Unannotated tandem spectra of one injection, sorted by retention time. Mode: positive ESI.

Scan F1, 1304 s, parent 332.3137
-----
#1 118.099 3
#2 122.035 97
#3 227.177 3
#4 240.268 14
#5 261.206 3
#6 270.305 8
#7 271.320 5
#8 275.236 2
#9 276.229 4
#10 284.277 77
#11 290.137 3
#12 297.315 3
#13 313.300 8
#14 314.278 100
#15 315.238 56
-----

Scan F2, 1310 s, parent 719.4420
-----
#1 366.213 3
#2 368.137 3
#3 478.128 6
#4 488.223 20
#5 516.215 11
#6 534.186 20
#7 544.306 100
#8 572.303 3
#9 582.345 2
#10 590.150 5
#11 600.387 20
#12 638.449 3
#13 656.438 10
-----

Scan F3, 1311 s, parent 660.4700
-----
#1 95.085 3
#2 184.072 100
#3 219.172 7
#4 220.176 8
#5 251.126 96
#6 252.129 90
#7 253.132 36
#8 307.188 58
#9 308.191 93
#10 309.194 52
#11 351.204 7
#12 352.205 7
#13 363.248 8
#14 364.252 14
#15 365.256 9
#16 399.176 16
#17 400.180 32
#18 401.183 32
#19 417.188 5
#20 418.192 20
#21 419.193 20
#22 455.235 5
#23 456.242 11
#24 457.246 16
#25 512.300 9
#26 513.309 23
#27 522.015 3
#28 569.366 4
-----

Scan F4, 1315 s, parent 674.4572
-----
#1 165.053 3
#2 184.072 100
#3 221.115 4
#4 251.126 16
#5 267.121 21
#6 269.132 2
#7 307.187 8
#8 323.183 11
#9 409.053 2
#10 415.173 11
#11 433.180 5
#12 454.377 2
#13 503.688 2
#14 532.887 2
#15 539.610 2
#16 596.931 3
#17 598.928 4
#18 657.892 7
#19 658.890 4
-----

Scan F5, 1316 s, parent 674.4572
-----
#1 184.004 7
#2 433.221 5
#3 489.186 36
#4 527.352 5
#5 533.418 2
#6 545.248 100
#7 576.536 2
#8 583.371 4
#9 601.324 26
#10 614.375 2
#11 615.421 2
#12 639.231 6
#13 656.281 19
#14 657.412 19
-----

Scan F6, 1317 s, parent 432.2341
-----
#1 147.079 17
#2 171.137 49
#3 172.140 37
#4 233.149 68
#5 234.153 11
#6 245.149 51
#7 246.152 7
#8 247.165 6
#9 249.144 6
#10 270.277 12
#11 273.220 11
#12 279.191 40
#13 280.194 6
#14 298.307 8
#15 299.199 13
#16 303.227 24
#17 304.231 7
#18 315.226 100
#19 316.229 39
#20 329.242 13
#21 330.245 8
#22 331.223 6
#23 341.281 9
#24 349.265 9
#25 361.236 23
#26 362.240 9
#27 385.304 22
#28 386.308 10
-----

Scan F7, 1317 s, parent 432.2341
-----
#1 127.133 6
#2 147.011 41
#3 171.099 39
#4 172.082 25
#5 273.172 100
#6 279.157 12
#7 315.243 34
#8 316.194 14
#9 317.276 7
#10 320.913 20
#11 323.005 10
#12 329.239 21
#13 330.192 12
#14 343.853 6
#15 349.249 18
#16 350.258 8
#17 361.248 42
#18 362.321 13
#19 369.318 17
#20 372.308 8
#21 375.188 5
#22 376.234 24
#23 385.289 25
#24 386.272 11
#25 397.298 7
#26 413.391 11
#27 414.208 59
#28 415.222 97
-----

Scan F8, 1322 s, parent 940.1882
-----
#1 339.977 8
#2 566.142 100
#3 566.746 5
#4 584.130 12
#5 923.119 11
-----

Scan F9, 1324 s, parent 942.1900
-----
#1 339.959 9
#2 341.018 2
#3 341.966 5
#4 566.137 68
#5 567.146 28
#6 568.157 100
#7 584.129 8
#8 585.154 4
#9 586.129 11
#10 681.593 2
#11 925.108 23
-----

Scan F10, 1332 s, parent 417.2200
-----
#1 119.049 3
#2 120.048 2
#3 121.036 4
#4 129.013 19
#5 130.037 2
#6 297.097 8
#7 305.071 3
#8 311.128 8
#9 323.098 4
#10 343.212 2
#11 347.131 8
#12 361.123 100
#13 361.736 4
#14 375.169 6
#15 389.214 83
#16 399.243 23
-----

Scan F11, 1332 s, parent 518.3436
-----
#1 121.849 5
#2 161.160 4
#3 209.119 5
#4 225.148 6
#5 249.247 4
#6 250.251 7
#7 262.251 100
#8 264.269 4
#9 270.028 4
#10 278.236 4
#11 280.261 29
#12 323.206 4
#13 349.240 5
#14 436.350 6
#15 444.234 7
#16 459.245 5
#17 461.258 15
#18 462.241 14
#19 471.263 4
#20 472.258 16
-----

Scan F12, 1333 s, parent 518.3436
-----
#1 262.229 62
#2 264.131 7
#3 280.237 7
#4 377.314 5
#5 389.031 8
#6 415.394 3
#7 417.343 3
#8 429.278 7
#9 435.340 3
#10 442.417 3
#11 443.291 9
#12 444.314 6
#13 445.297 22
#14 458.399 7
#15 459.314 13
#16 461.275 28
#17 462.268 56
#18 463.270 4
#19 472.285 22
#20 475.492 4
#21 482.383 6
#22 483.437 17
#23 488.413 15
#24 499.448 9
#25 500.435 100
#26 501.342 36
#27 507.746 5
#28 509.504 3
-----

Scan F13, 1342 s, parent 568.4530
-----
#1 167.066 2
#2 195.049 15
#3 225.069 3
#4 281.133 31
#5 298.306 2
#6 309.174 6
#7 310.180 2
#8 340.166 2
#9 342.177 3
#10 358.196 81
#11 386.214 4
#12 512.289 2
#13 520.464 3
#14 524.532 3
#15 550.444 18
#16 551.388 10
#17 568.454 100
-----

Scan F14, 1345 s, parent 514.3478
-----
#1 270.220 12
#2 271.326 3
#3 288.306 4
#4 385.187 5
#5 399.271 5
#6 441.251 100
#7 443.340 9
#8 444.327 5
#9 458.241 3
#10 469.273 2
#11 478.324 2
#12 479.191 3
#13 495.430 5
#14 496.486 12
#15 497.296 43
-----

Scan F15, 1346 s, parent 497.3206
-----
#1 184.027 6
#2 185.062 2
#3 341.386 3
#4 342.271 12
#5 367.218 5
#6 381.206 6
#7 385.239 3
#8 395.283 2
#9 397.299 3
#10 437.412 2
#11 441.214 100
#12 442.184 12
#13 451.305 11
#14 459.344 4
#15 461.144 10
#16 478.413 5
#17 479.328 98
#18 480.318 13
-----

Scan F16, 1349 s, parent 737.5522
-----
#1 184.056 12
#2 263.195 31
#3 341.302 9
#4 397.196 13
#5 453.231 17
#6 471.195 30
#7 477.411 8
#8 495.465 22
#9 551.520 7
#10 552.564 18
#11 562.378 7
#12 570.248 7
#13 627.264 7
#14 636.755 6
#15 639.540 32
#16 663.439 9
#17 667.418 10
#18 677.467 12
#19 678.454 8
#20 681.437 17
#21 691.405 8
#22 701.460 12
#23 702.419 8
#24 707.378 22
#25 719.449 100
#26 720.416 48
#27 728.079 12
#28 729.121 6
-----

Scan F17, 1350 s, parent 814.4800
-----
#1 183.996 4
#2 289.156 2
#3 549.303 36
#4 573.322 6
#5 627.609 3
#6 628.626 5
#7 629.554 100
#8 673.564 3
#9 699.399 3
#10 754.661 3
#11 778.553 2
#12 795.712 2
#13 796.643 19
#14 797.512 56
#15 814.492 3
-----

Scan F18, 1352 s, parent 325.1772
-----
#1 95.126 2
#2 135.017 13
#3 137.180 2
#4 173.052 2
#5 199.162 2
#6 213.092 3
#7 227.108 3
#8 233.179 3
#9 241.155 3
#10 242.219 3
#11 243.303 2
#12 251.166 5
#13 255.184 6
#14 267.205 2
#15 268.238 2
#16 269.133 35
#17 279.239 3
#18 283.165 7
#19 289.290 6
#20 293.127 3
#21 294.296 10
#22 295.292 3
#23 296.243 3
#24 297.169 18
#25 306.269 6
#26 307.241 42
#27 308.156 2
#28 325.180 100
-----

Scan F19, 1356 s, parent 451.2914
-----
#1 281.125 2
#2 315.227 9
#3 345.237 6
#4 351.203 26
#5 381.214 17
#6 397.305 4
#7 415.314 91
#8 421.281 5
#9 433.280 3
#10 451.290 100
-----

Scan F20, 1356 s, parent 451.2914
-----
#1 351.204 13
#2 381.214 25
#3 395.218 3
#4 415.315 100
#5 421.270 6
#6 433.284 10
#7 434.328 3
#8 451.296 20
-----

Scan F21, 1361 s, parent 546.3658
-----
#1 177.025 14
#2 183.967 2
#3 249.040 7
#4 278.102 4
#5 403.263 4
#6 487.345 5
#7 490.374 3
#8 510.454 3
#9 511.377 5
#10 518.343 2
#11 528.443 23
#12 529.403 100
#13 537.376 2
-----

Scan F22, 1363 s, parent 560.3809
-----
#1 235.029 5
#2 243.058 9
#3 291.209 5
#4 316.287 3
#5 335.262 3
#6 343.188 24
#7 364.311 3
#8 411.219 3
#9 417.159 14
#10 419.255 10
#11 441.223 3
#12 445.324 7
#13 446.365 8
#14 459.105 6
#15 486.380 4
#16 489.340 4
#17 490.424 16
#18 500.293 4
#19 501.265 4
#20 504.305 14
#21 514.392 6
#22 516.390 4
#23 524.528 7
#24 525.387 10
#25 542.371 53
#26 543.378 100
#27 545.203 4
#28 551.544 6
-----

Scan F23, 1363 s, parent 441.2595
-----
#1 95.085 4
#2 101.059 2
#3 109.100 4
#4 111.043 6
#5 119.084 3
#6 121.064 4
#7 125.095 4
#8 129.054 3
#9 133.064 3
#10 153.089 12
#11 165.089 3
#12 184.073 3
#13 195.136 3
#14 270.277 15
#15 283.165 2
#16 287.139 4
#17 288.287 33
#18 289.290 6
#19 327.192 2
#20 329.130 13
#21 335.198 9
#22 339.229 9
#23 357.238 4
#24 367.221 3
#25 385.191 100
#26 403.236 3
#27 405.274 5
#28 423.286 10
-----

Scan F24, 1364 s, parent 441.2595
-----
#1 270.328 3
#2 287.156 2
#3 288.252 8
#4 289.322 2
#5 315.138 10
#6 329.109 8
#7 335.262 3
#8 339.147 4
#9 357.214 3
#10 367.180 3
#11 371.329 2
#12 385.177 100
#13 386.205 2
#14 395.326 4
#15 405.219 3
#16 413.315 3
#17 422.320 4
#18 423.298 32
#19 424.383 3
-----

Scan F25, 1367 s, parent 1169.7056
-----
#1 264.139 3
#2 518.568 9
#3 536.515 24
#4 554.584 3
#5 698.603 46
#6 716.542 14
#7 860.738 23
#8 878.634 8
#9 1143.303 5
#10 1151.750 100
#11 1152.648 3
-----

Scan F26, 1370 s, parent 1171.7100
-----
#1 519.437 3
#2 536.605 8
#3 537.646 3
#4 538.589 8
#5 698.521 10
#6 699.646 14
#7 700.667 20
#8 717.010 5
#9 718.677 10
#10 858.623 3
#11 861.672 4
#12 862.695 19
#13 880.717 3
#14 958.708 3
#15 1012.722 4
#16 1025.605 3
#17 1065.569 3
#18 1089.756 3
#19 1096.842 3
#20 1102.429 3
#21 1110.913 3
#22 1115.790 3
#23 1128.943 3
#24 1135.709 5
#25 1136.806 4
#26 1152.991 8
#27 1153.761 100
#28 1154.835 11
-----

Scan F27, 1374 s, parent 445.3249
-----
#1 288.260 4
#2 345.225 100
#3 346.204 4
#4 389.220 16
#5 415.304 12
#6 427.295 20
#7 428.408 2
#8 429.095 5
#9 445.326 56
-----

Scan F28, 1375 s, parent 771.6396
-----
#1 102.927 5
#2 124.939 7
#3 151.856 6
#4 155.010 6
#5 175.792 6
#6 184.072 100
#7 184.966 5
#8 185.074 8
#9 195.000 14
#10 236.955 5
#11 283.942 6
#12 292.770 8
#13 318.133 6
#14 322.988 5
#15 358.967 6
#16 374.825 6
#17 519.141 5
#18 710.259 7
-----

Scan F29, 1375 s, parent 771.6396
-----
#1 184.000 26
#2 195.035 8
#3 335.260 8
#4 337.263 17
#5 339.318 12
#6 365.350 6
#7 407.274 7
#8 408.286 7
#9 433.280 13
#10 459.274 11
#11 461.255 6
#12 577.511 6
#13 586.438 14
#14 599.598 22
#15 630.508 20
#16 631.524 8
#17 673.548 33
#18 674.566 7
#19 680.432 7
#20 715.545 9
#21 724.939 7
#22 729.472 12
#23 735.405 16
#24 736.464 7
#25 741.570 7
#26 753.536 100
#27 754.566 92
#28 762.541 12
-----

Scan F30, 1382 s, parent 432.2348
-----
#1 171.075 43
#2 172.141 28
#3 173.113 6
#4 243.148 9
#5 281.116 11
#6 300.175 9
#7 315.296 7
#8 316.241 5
#9 317.167 17
#10 318.847 6
#11 320.929 23
#12 322.872 19
#13 329.179 14
#14 341.982 15
#15 342.962 32
#16 343.969 76
#17 345.096 9
#18 349.298 6
#19 361.250 22
#20 362.114 11
#21 375.214 19
#22 376.192 37
#23 385.268 14
#24 386.293 27
#25 396.219 7
#26 413.376 11
#27 414.272 78
#28 415.220 100
-----

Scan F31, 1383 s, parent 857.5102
-----
#1 95.085 4
#2 109.101 5
#3 159.116 4
#4 171.115 3
#5 173.132 3
#6 184.072 100
#7 185.075 6
#8 185.130 4
#9 187.146 3
#10 199.146 4
#11 201.162 4
#12 213.161 3
#13 219.173 5
#14 243.210 4
#15 257.227 4
#16 259.167 59
#17 267.209 18
#18 283.017 25
#19 284.022 3
#20 285.219 21
#21 313.271 48
#22 341.244 37
#23 359.255 4
#24 367.281 3
#25 597.483 19
#26 769.473 4
#27 770.476 3
#28 857.512 31
-----

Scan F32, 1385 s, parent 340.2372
-----
#1 164.090 9
#2 177.077 15
#3 265.202 3
#4 283.198 3
#5 284.135 100
#6 325.167 4
-----

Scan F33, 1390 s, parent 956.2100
-----
#1 339.934 7
#2 341.968 5
#3 580.172 67
#4 581.160 29
#5 582.155 100
#6 598.154 8
#7 599.270 5
#8 600.170 11
#9 695.579 5
#10 696.528 3
#11 938.568 4
#12 939.188 17
-----

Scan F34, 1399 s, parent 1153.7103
-----
#1 264.304 6
#2 284.307 6
#3 418.160 7
#4 503.510 5
#5 504.747 6
#6 520.595 20
#7 682.628 18
#8 700.669 14
#9 818.523 8
#10 844.736 18
#11 846.011 17
#12 846.789 12
#13 858.381 6
#14 862.769 16
#15 871.520 6
#16 897.574 7
#17 918.549 5
#18 979.574 5
#19 1001.693 5
#20 1068.833 7
#21 1090.675 10
#22 1097.927 7
#23 1117.701 6
#24 1118.828 14
#25 1125.855 6
#26 1135.673 100
#27 1136.483 16
#28 1137.522 5
-----

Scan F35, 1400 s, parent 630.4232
-----
#1 155.037 6
#2 172.052 32
#3 341.279 6
#4 342.280 3
#5 345.238 3
#6 347.153 9
#7 403.213 44
#8 459.272 100
#9 557.339 4
#10 574.359 8
#11 612.555 7
#12 613.413 37
-----

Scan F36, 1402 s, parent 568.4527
-----
#1 139.015 1
#2 149.098 2
#3 151.079 2
#4 167.086 2
#5 195.075 22
#6 253.160 1
#7 281.139 37
#8 310.176 1
#9 340.198 1
#10 358.199 29
#11 520.474 3
#12 524.466 2
#13 550.463 3
#14 551.420 1
#15 568.460 100
-----

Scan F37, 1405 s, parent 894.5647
-----
#1 165.053 18
#2 184.072 22
#3 204.979 5
#4 205.118 5
#5 219.100 18
#6 219.173 22
#7 220.105 5
#8 221.116 18
#9 259.166 8
#10 267.122 17
#11 283.018 32
#12 323.184 6
#13 398.976 7
#14 415.172 47
#15 431.166 100
#16 471.236 27
#17 487.228 42
#18 513.995 5
#19 527.296 19
#20 543.290 57
#21 572.230 6
#22 577.389 6
#23 579.217 50
#24 599.359 8
#25 635.280 33
#26 691.346 27
#27 747.402 24
#28 803.472 5
-----

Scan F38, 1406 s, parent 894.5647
-----
#1 527.374 3
#2 543.303 5
#3 597.190 6
#4 599.437 2
#5 634.563 2
#6 653.260 40
#7 691.359 11
#8 709.286 100
#9 710.056 4
#10 747.433 24
#11 765.349 91
#12 765.976 2
#13 803.466 8
#14 821.367 8
#15 859.533 6
#16 876.514 3
-----

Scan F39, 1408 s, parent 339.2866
-----
#1 83.112 9
#2 95.063 16
#3 97.077 10
#4 107.062 4
#5 109.105 12
#6 111.082 7
#7 121.087 17
#8 123.102 8
#9 125.134 5
#10 135.064 21
#11 137.105 6
#12 139.073 5
#13 149.110 14
#14 151.109 7
#15 163.108 12
#16 165.121 7
#17 174.082 5
#18 177.131 6
#19 191.178 5
#20 247.227 51
#21 265.217 100
#22 269.219 4
#23 281.162 6
#24 282.130 20
#25 283.138 28
#26 321.253 19
#27 323.195 19
#28 324.176 12
-----

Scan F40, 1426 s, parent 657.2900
-----
#1 204.043 5
#2 274.060 9
#3 283.197 3
#4 292.104 12
#5 341.315 2
#6 366.191 5
#7 454.123 4
#8 584.346 3
#9 597.660 2
#10 600.413 3
#11 601.365 2
#12 621.564 2
#13 622.324 9
#14 638.664 6
#15 639.631 22
#16 640.301 100
-----

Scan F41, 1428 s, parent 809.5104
-----
#1 184.062 4
#2 549.500 31
#3 623.577 12
#4 624.512 100
#5 625.483 3
#6 655.654 2
#7 749.544 22
#8 773.608 5
#9 774.511 3
#10 791.487 13
#11 792.539 22
-----

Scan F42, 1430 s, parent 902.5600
-----
#1 184.041 13
#2 284.272 6
#3 473.763 5
#4 511.238 6
#5 539.353 6
#6 580.480 18
#7 591.689 6
#8 603.573 6
#9 608.364 5
#10 623.703 5
#11 634.446 7
#12 642.583 27
#13 645.995 7
#14 646.629 11
#15 682.939 5
#16 761.445 13
#17 769.714 6
#18 798.892 8
#19 817.540 5
#20 843.710 7
#21 856.205 7
#22 858.607 18
#23 866.695 22
#24 868.381 8
#25 884.583 100
#26 885.680 22
#27 886.428 7
#28 894.336 5
-----

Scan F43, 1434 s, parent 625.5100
-----
#1 145.024 11
#2 157.022 11
#3 159.054 11
#4 169.054 11
#5 171.056 14
#6 173.085 12
#7 185.074 11
#8 199.088 10
#9 201.102 10
#10 237.112 10
#11 239.169 17
#12 240.127 15
#13 281.140 28
#14 293.178 11
#15 294.205 10
#16 313.251 68
#17 314.243 83
#18 315.238 32
#19 337.177 100
#20 338.174 44
#21 339.260 45
#22 341.273 32
#23 367.262 13
#24 368.266 26
#25 369.235 11
#26 414.252 10
#27 607.571 13
#28 625.516 98
-----

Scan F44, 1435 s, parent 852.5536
-----
#1 99.132 2
#2 113.137 3
#3 156.015 3
#4 184.072 100
#5 286.988 47
#6 310.959 3
#7 341.294 3
#8 369.943 3
#9 443.660 3
#10 653.543 5
#11 654.405 3
#12 660.755 3
-----

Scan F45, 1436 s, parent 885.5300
-----
#1 116.835 6
#2 184.072 100
#3 225.279 6
#4 227.175 7
#5 228.100 18
#6 269.223 10
#7 283.018 16
#8 293.226 8
#9 294.230 7
#10 311.233 24
#11 312.237 18
#12 313.271 36
#13 314.274 37
#14 315.277 13
#15 334.957 5
#16 341.302 16
#17 342.936 6
#18 367.260 18
#19 368.262 27
#20 369.266 13
#21 388.978 5
#22 623.491 7
#23 625.510 50
#24 643.517 8
#25 792.028 6
#26 880.578 5
-----

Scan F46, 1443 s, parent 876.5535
-----
#1 184.073 10
#2 331.166 4
#3 482.426 5
#4 508.463 5
#5 510.401 5
#6 568.509 4
#7 576.544 4
#8 577.652 3
#9 591.779 3
#10 601.534 3
#11 603.696 5
#12 608.384 4
#13 615.535 14
#14 616.538 65
#15 617.652 4
#16 646.584 3
#17 691.702 15
#18 735.595 6
#19 788.741 3
#20 816.736 3
#21 820.604 8
#22 824.589 3
#23 840.676 18
#24 841.598 7
#25 842.548 6
#26 848.672 4
#27 858.575 100
#28 859.642 16
-----

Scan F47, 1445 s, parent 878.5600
-----
#1 184.012 15
#2 286.935 18
#3 492.392 10
#4 510.364 8
#5 594.469 11
#6 595.832 5
#7 599.587 12
#8 616.534 8
#9 618.614 15
#10 641.482 5
#11 675.500 5
#12 693.490 25
#13 704.514 6
#14 712.441 6
#15 731.462 13
#16 749.376 30
#17 785.613 6
#18 791.557 8
#19 805.529 5
#20 822.698 11
#21 826.649 6
#22 842.562 16
#23 843.518 9
#24 844.623 27
#25 860.570 100
#26 861.642 22
#27 862.962 6
#28 878.573 18
-----

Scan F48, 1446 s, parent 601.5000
-----
#1 203.136 4
#2 204.145 3
#3 269.207 6
#4 270.198 8
#5 271.202 3
#6 313.268 67
#7 314.257 100
#8 315.268 48
#9 344.227 3
#10 368.272 2
-----

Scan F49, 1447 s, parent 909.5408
-----
#1 120.153 6
#2 122.995 6
#3 123.114 6
#4 184.072 42
#5 233.201 6
#6 259.168 8
#7 262.297 6
#8 283.017 100
#9 284.019 13
#10 285.023 11
#11 293.223 12
#12 311.234 22
#13 339.286 28
#14 367.259 31
#15 528.896 7
#16 570.011 6
#17 602.661 6
#18 627.526 10
#19 649.508 28
#20 735.845 8
#21 909.536 12
-----

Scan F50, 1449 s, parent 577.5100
-----
#1 121.026 10
#2 135.054 26
#3 149.049 21
#4 151.115 11
#5 219.165 16
#6 220.155 14
#7 221.227 10
#8 237.171 57
#9 238.196 56
#10 239.173 51
#11 247.229 25
#12 248.272 13
#13 265.222 100
#14 266.222 74
#15 267.284 36
#16 294.218 11
#17 320.342 10
#18 321.302 32
#19 322.257 19
#20 323.317 12
#21 340.339 10
#22 341.305 13
#23 503.467 43
#24 521.412 38
#25 541.422 11
#26 559.412 72
#27 560.352 22
#28 569.166 14
-----

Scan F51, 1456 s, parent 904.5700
-----
#1 184.051 7
#2 286.940 39
#3 287.982 8
#4 599.466 5
#5 605.951 5
#6 622.435 6
#7 626.384 7
#8 639.460 4
#9 644.612 23
#10 646.613 6
#11 648.537 4
#12 668.482 7
#13 686.683 6
#14 705.531 6
#15 719.546 5
#16 740.585 6
#17 748.650 6
#18 763.526 9
#19 849.871 6
#20 850.709 5
#21 858.454 10
#22 868.540 21
#23 869.462 4
#24 872.748 6
#25 875.585 13
#26 876.660 6
#27 886.622 100
#28 887.730 24
-----

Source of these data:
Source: Homo sapiens
Acquired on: LTQ Orbitrap Velos
Preparation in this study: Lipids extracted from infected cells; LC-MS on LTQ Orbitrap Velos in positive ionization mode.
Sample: treatment: icSARS-CoV infection; method: lipidomics, positive ionization, LTQ Orbitrap Velos; strain: 2B4; material: cells; time: 60 h post-infection; dose: MOI 5
Data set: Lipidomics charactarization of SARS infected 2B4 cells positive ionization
